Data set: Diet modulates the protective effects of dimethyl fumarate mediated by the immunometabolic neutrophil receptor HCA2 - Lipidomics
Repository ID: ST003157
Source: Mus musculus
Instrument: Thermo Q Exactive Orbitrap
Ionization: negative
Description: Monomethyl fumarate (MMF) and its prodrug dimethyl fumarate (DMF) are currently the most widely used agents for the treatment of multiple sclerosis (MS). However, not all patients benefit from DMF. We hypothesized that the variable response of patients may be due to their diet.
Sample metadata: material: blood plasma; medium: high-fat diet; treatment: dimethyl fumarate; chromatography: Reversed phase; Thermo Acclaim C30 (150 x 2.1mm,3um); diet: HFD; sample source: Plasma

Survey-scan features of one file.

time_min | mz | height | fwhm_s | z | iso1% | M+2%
16.83 | 1461.551 | 6.5e4 | 26 | 1 | 66 | -
16.83 | 1311.642 | 5.6e4 | 26 | - | - | -
16.83 | 1495.547 | 5.0e4 | 19 | - | - | -
16.83 | 1802.327 | 4.5e4 | 13 | - | - | -
16.87 | 1403.591 | 3.5e5 | 22 | 1 | 67 | 33
16.87 | 1189.767 | 3.0e5 | 18 | 1 | 75 | 31
16.87 | 1471.580 | 2.6e5 | 22 | 1 | 66 | 25
16.87 | 1539.567 | 2.1e5 | 22 | 1 | 58 | -
16.87 | 682.637 | 2.0e5 | 19 | 1 | 43 | -
16.87 | 778.578 | 1.7e5 | 8 | - | - | -
16.87 | 1417.609 | 1.6e5 | 19 | 1 | 72 | -
16.87 | 1008.741 | 1.3e5 | 22 | 1 | 48 | -
16.87 | 728.642 | 1.2e5 | 6 | - | - | -
16.87 | 996.743 | 1.1e5 | 8 | 1 | 67 | -
16.87 | 1485.595 | 1.0e5 | 20 | 1 | 66 | -
16.87 | 1393.562 | 9.9e4 | 21 | 1 | 49 | -
16.87 | 948.707 | 9.6e4 | 17 | - | - | -
16.87 | 1420.578 | 8.7e4 | 10 | - | - | -
16.87 | 1553.584 | 8.3e4 | 22 | 1 | 63 | -
16.87 | 1352.595 | 6.5e4 | 22 | - | - | -
16.87 | 2011.314 | 6.5e4 | 16 | 1 | 124 | -
16.90 | 1671.383 | 2.2e5 | 7 | 1 | 105 | 51
16.90 | 1739.368 | 1.7e5 | 7 | 1 | 97 | 50
16.90 | 1875.342 | 1.3e5 | 7 | 1 | 120 | -
16.90 | 1943.325 | 1.0e5 | 7 | 1 | 104 | 79
16.90 | 1007.732 | 8.4e4 | 10 | - | - | -
16.90 | 933.717 | 8.1e4 | 12 | - | - | -
16.90 | 1211.748 | 8.0e4 | 10 | - | - | -
16.90 | 833.625 | 7.9e4 | 7 | - | - | -
16.90 | 1621.568 | 7.3e4 | 22 | 1 | 56 | -
16.90 | 2079.296 | 5.9e4 | 7 | 1 | 123 | -
16.93 | 784.624 | 7.0e5 | 11 | 1 | 51 | 16
16.93 | 900.717 | 6.3e5 | 9 | 1 | 58 | 20
16.93 | 992.666 | 4.9e5 | 11 | 1 | 58 | -
16.93 | 1104.868 | 3.2e5 | 7 | 1 | 71 | 33
16.93 | 910.610 | 2.6e5 | 9 | 1 | 57 | -
16.93 | 870.705 | 2.3e5 | 9 | 1 | 74 | -
16.93 | 978.597 | 2.2e5 | 9 | 1 | 52 | -
16.93 | 1060.652 | 1.5e5 | 9 | - | - | -
16.93 | 1807.351 | 1.4e5 | 15 | 1 | 95 | 72
16.93 | 974.589 | 1.4e5 | 7 | - | - | -
16.93 | 1114.574 | 1.2e5 | 11 | 1 | 50 | -
16.93 | 956.613 | 1.1e5 | 9 | - | - | -
16.93 | 938.631 | 1.0e5 | 7 | - | - | -
16.93 | 1046.585 | 9.0e4 | 7 | - | - | -
16.93 | 1607.556 | 8.9e4 | 30 | - | - | -
16.93 | 972.589 | 8.4e4 | 7 | - | - | -
16.93 | 1092.590 | 7.8e4 | 7 | - | - | -
16.93 | 1034.754 | 6.8e4 | 11 | 1 | 52 | -
16.93 | 914.649 | 6.7e4 | 11 | - | - | -
16.93 | 955.606 | 6.0e4 | 7 | - | - | -
16.93 | 1033.749 | 5.7e4 | 11 | - | - | -
16.93 | 1196.628 | 5.5e4 | 9 | - | - | -
16.93 | 1024.602 | 5.1e4 | 9 | - | - | -
16.93 | 888.716 | 4.9e4 | 9 | - | - | -
16.93 | 1183.563 | 4.7e4 | 9 | - | - | -
16.93 | 715.462 | 4.4e4 | 20 | - | - | -
16.96 | 852.613 | 1.4e5 | 11 | 1 | 50 | -
16.96 | 1171.785 | 1.1e5 | 11 | 1 | 81 | -
16.96 | 1129.643 | 7.1e4 | 7 | - | - | -
16.96 | 1675.543 | 6.6e4 | 12 | - | - | -
16.96 | 920.603 | 5.4e4 | 9 | - | - | -
16.96 | 878.672 | 5.3e4 | 12 | - | - | -
16.96 | 1689.556 | 4.9e4 | 7 | - | - | -
16.96 | 988.588 | 4.7e4 | 9 | - | - | -
16.99 | 646.616 | 6.4e5 | 11 | 1 | 44 | -
16.99 | 984.745 | 1.1e5 | 20 | 1 | 72 | -
16.99 | 886.711 | 5.4e4 | 20 | - | - | -
16.99 | 732.463 | 3.5e4 | 21 | - | - | -
17.01 | 694.638 | 5.5e5 | 9 | 1 | 39 | 11
17.01 | 648.632 | 3.1e5 | 11 | 1 | 45 | 11
17.01 | 709.612 | 2.9e5 | 11 | 1 | 47 | -
17.01 | 682.593 | 2.7e5 | 11 | - | - | -
17.01 | 711.628 | 1.4e5 | 12 | - | - | -
17.01 | 684.612 | 1.3e5 | 9 | - | - | -
17.01 | 1006.679 | 1.0e5 | 20 | 1 | 69 | -
17.01 | 736.649 | 5.6e4 | 9 | - | - | -
17.01 | 1074.667 | 5.5e4 | 16 | 1 | 68 | -
17.01 | 1058.759 | 5.5e4 | 14 | - | - | -
17.05 | 938.691 | 5.2e5 | 18 | 1 | 59 | 20
17.05 | 976.740 | 7.2e4 | 10 | - | - | -
17.05 | 1142.658 | 3.9e4 | 13 | - | - | -
17.07 | 1057.754 | 3.7e4 | 13 | - | - | -
17.11 | 780.596 | 1.6e5 | 11 | 1 | 48 | 18
17.11 | 998.764 | 1.1e5 | 11 | 1 | 60 | 22
17.11 | 1147.785 | 7.4e4 | 14 | 1 | 86 | -
17.11 | 738.667 | 5.3e4 | 13 | 1 | 48 | -
17.11 | 692.660 | 4.4e4 | 11 | 1 | 44 | -
17.11 | 923.699 | 3.5e4 | 16 | - | - | -
17.11 | 892.650 | 3.4e4 | 11 | 1 | 74 | -
17.13 | 1002.758 | 5.4e4 | 14 | 1 | 63 | -
17.13 | 911.646 | 4.4e4 | 9 | 1 | 63 | -
17.13 | 1066.752 | 3.8e4 | 11 | 1 | 73 | -
17.16 | 622.618 | 3.7e5 | 9 | 1 | 47 | 11
17.16 | 685.615 | 2.1e5 | 11 | 1 | 42 | -
17.16 | 834.644 | 7.1e4 | 14 | 1 | 65 | -
17.20 | 668.625 | 5.9e5 | 11 | 1 | 45 | 10
17.20 | 658.596 | 2.0e5 | 9 | 1 | 43 | 33
17.20 | 706.641 | 1.3e5 | 9 | 1 | 48 | -
17.20 | 810.643 | 9.8e4 | 22 | 1 | 59 | -
17.20 | 660.634 | 6.0e4 | 11 | 1 | 64 | -
17.20 | 836.659 | 6.0e4 | 14 | 1 | 39 | -
17.20 | 696.612 | 4.6e4 | 9 | - | - | -
17.20 | 723.631 | 4.5e4 | 9 | - | - | -
17.20 | 772.627 | 4.3e4 | 14 | 1 | 50 | -
17.20 | 832.609 | 3.2e4 | 67 | - | - | -
17.23 | 844.647 | 4.4e4 | 26 | - | - | -
17.26 | 952.744 | 3.7e4 | 10 | 1 | 59 | -
17.28 | 930.702 | 6.3e4 | 17 | - | - | -
17.28 | 863.718 | 5.9e4 | 15 | 1 | 29 | -
17.28 | 1034.761 | 4.4e4 | 19 | - | - | -
17.31 | 914.691 | 5.5e5 | 19 | 1 | 57 | 15
17.31 | 756.595 | 7.7e4 | 10 | 1 | 49 | -
17.31 | 857.681 | 6.3e4 | 50 | - | - | -
17.31 | 1050.667 | 5.9e4 | 17 | 1 | 58 | 30
17.31 | 1118.654 | 4.4e4 | 18 | 1 | 61 | -
17.31 | 974.765 | 3.8e4 | 8 | 1 | 66 | -
17.31 | 1186.641 | 3.5e4 | 17 | 1 | 79 | -
17.34 | 702.620 | 5.3e5 | 10 | 1 | 49 | 33
17.34 | 677.554 | 3.7e5 | 8 | 1 | 47 | 11
17.34 | 984.747 | 3.7e5 | 11 | 1 | 59 | -
17.34 | 729.640 | 3.5e5 | 10 | 1 | 43 | 13
17.34 | 555.481 | 1.7e5 | 10 | 1 | 37 | -
17.34 | 982.679 | 9.3e4 | 19 | 1 | 63 | -
17.34 | 858.712 | 8.5e4 | 10 | - | - | -
17.34 | 1052.734 | 7.2e4 | 11 | 1 | 60 | -
17.34 | 756.676 | 6.5e4 | 10 | 1 | 48 | -
17.34 | 830.547 | 5.1e4 | 10 | - | - | -
17.34 | 822.642 | 5.1e4 | 11 | 1 | 43 | -
17.34 | 812.702 | 4.0e4 | 8 | - | - | -
17.34 | 1120.720 | 3.4e4 | 13 | 1 | 89 | -
17.36 | 779.540 | 1.2e5 | 10 | 1 | 57 | -
17.36 | 769.511 | 8.2e4 | 10 | 1 | 59 | 44
17.36 | 780.637 | 7.2e4 | 10 | 1 | 51 | -
17.36 | 978.759 | 3.3e4 | 18 | 1 | 63 | -
17.36 | 828.546 | 3.2e4 | 8 | - | - | -
17.39 | 724.650 | 1.2e5 | 11 | 1 | 58 | 29
17.39 | 762.530 | 8.7e4 | 11 | 1 | 40 | -
17.39 | 796.523 | 8.7e4 | 11 | 1 | 54 | 106
17.39 | 748.610 | 7.5e4 | 9 | 1 | 49 | -
17.39 | 794.601 | 5.1e4 | 8 | 1 | 45 | -
17.39 | 762.562 | 5.0e4 | 11 | 1 | 50 | 79
17.39 | 928.800 | 4.7e4 | 9 | - | - | -
17.39 | 929.805 | 4.4e4 | 9 | - | - | -
17.39 | 894.664 | 4.4e4 | 13 | 1 | 56 | -
17.39 | 716.542 | 3.6e4 | 9 | 1 | 73 | -
17.39 | 714.544 | 3.3e4 | 9 | - | - | -
17.42 | 1010.763 | 2.3e5 | 14 | 1 | 64 | -
17.42 | 664.629 | 5.6e4 | 12 | 1 | 52 | -
17.42 | 1078.749 | 5.4e4 | 11 | 1 | 53 | -
17.42 | 1197.801 | 4.2e4 | 9 | 1 | 67 | -
17.42 | 1084.775 | 3.7e4 | 20 | 1 | 70 | 55
17.42 | 509.496 | 3.3e4 | 72 | 1 | 49 | -
17.45 | 1165.773 | 3.4e4 | 26 | - | - | -
17.47 | 1009.689 | 1.2e5 | 16 | 1 | 59 | 19
17.47 | 813.691 | 8.1e4 | 15 | 1 | 48 | -
17.47 | 1028.777 | 4.9e4 | 11 | 1 | 81 | -
17.47 | 1033.754 | 4.3e4 | 11 | - | - | -
17.47 | 964.709 | 3.4e4 | 15 | 1 | 72 | -
17.49 | 943.708 | 3.7e4 | 16 | - | - | -
17.52 | 836.660 | 6.8e4 | 11 | 1 | 50 | -
17.55 | 870.710 | 2.7e5 | 10 | 1 | 54 | 14
17.55 | 824.704 | 9.6e4 | 12 | 1 | 60 | -
17.55 | 887.696 | 3.2e4 | 11 | 1 | 48 | -
17.58 | 784.628 | 7.3e4 | 18 | 1 | 42 | -
17.61 | 960.751 | 6.4e5 | 11 | 1 | 63 | 20
17.61 | 1028.736 | 1.1e5 | 11 | 1 | 57 | 25
17.61 | 1191.790 | 1.0e5 | 20 | 1 | 69 | 32
17.61 | 1096.724 | 5.5e4 | 11 | 1 | 64 | 33
17.61 | 1164.712 | 4.2e4 | 11 | 1 | 67 | -
17.61 | 1232.698 | 3.5e4 | 11 | 1 | 63 | -
17.63 | 1123.790 | 1.2e5 | 20 | 1 | 73 | 33
17.63 | 812.661 | 1.1e5 | 12 | 1 | 40 | -
17.63 | 678.646 | 9.7e4 | 11 | 1 | 43 | -
17.63 | 1009.756 | 6.2e4 | 13 | - | - | -
17.67 | 986.766 | 4.0e5 | 15 | 1 | 63 | -
17.70 | 834.646 | 1.7e5 | 10 | 1 | 55 | -
17.70 | 1054.751 | 7.2e4 | 15 | 1 | 69 | -
17.70 | 1048.768 | 7.1e4 | 13 | 1 | 74 | -
17.70 | 1060.778 | 6.7e4 | 19 | 1 | 54 | -
17.70 | 1059.772 | 5.8e4 | 15 | - | - | -
17.70 | 902.634 | 3.8e4 | 8 | - | - | -
17.70 | 1122.738 | 3.7e4 | 13 | - | - | -
17.73 | 1149.806 | 7.2e4 | 25 | 1 | 77 | 40
17.73 | 1009.805 | 5.9e4 | 16 | 1 | 57 | -
17.73 | 726.291 | 5.7e4 | 9 | 1 | 37 | -
17.73 | 716.262 | 4.2e4 | 9 | 1 | 40 | 36
17.76 | 652.631 | 1.1e5 | 9 | 1 | 39 | -
17.76 | 982.802 | 8.2e4 | 10 | - | - | -
17.76 | 720.657 | 4.9e4 | 11 | 1 | 44 | -
17.76 | 669.621 | 4.6e4 | 10 | - | - | -
17.76 | 540.824 | 4.5e4 | 80 | - | - | -
17.76 | 608.813 | 3.7e4 | 83 | - | - | -
17.76 | 1038.864 | 3.5e4 | 9 | 1 | 66 | -
17.76 | 690.817 | 3.2e4 | 124 | - | - | -
17.80 | 682.641 | 2.7e5 | 9 | 1 | 47 | 11
17.80 | 786.645 | 2.3e5 | 18 | 1 | 50 | 15
17.80 | 636.635 | 1.6e5 | 9 | 1 | 49 | -
17.80 | 672.613 | 9.6e4 | 9 | 1 | 41 | 30
17.80 | 699.632 | 9.4e4 | 9 | 1 | 48 | -
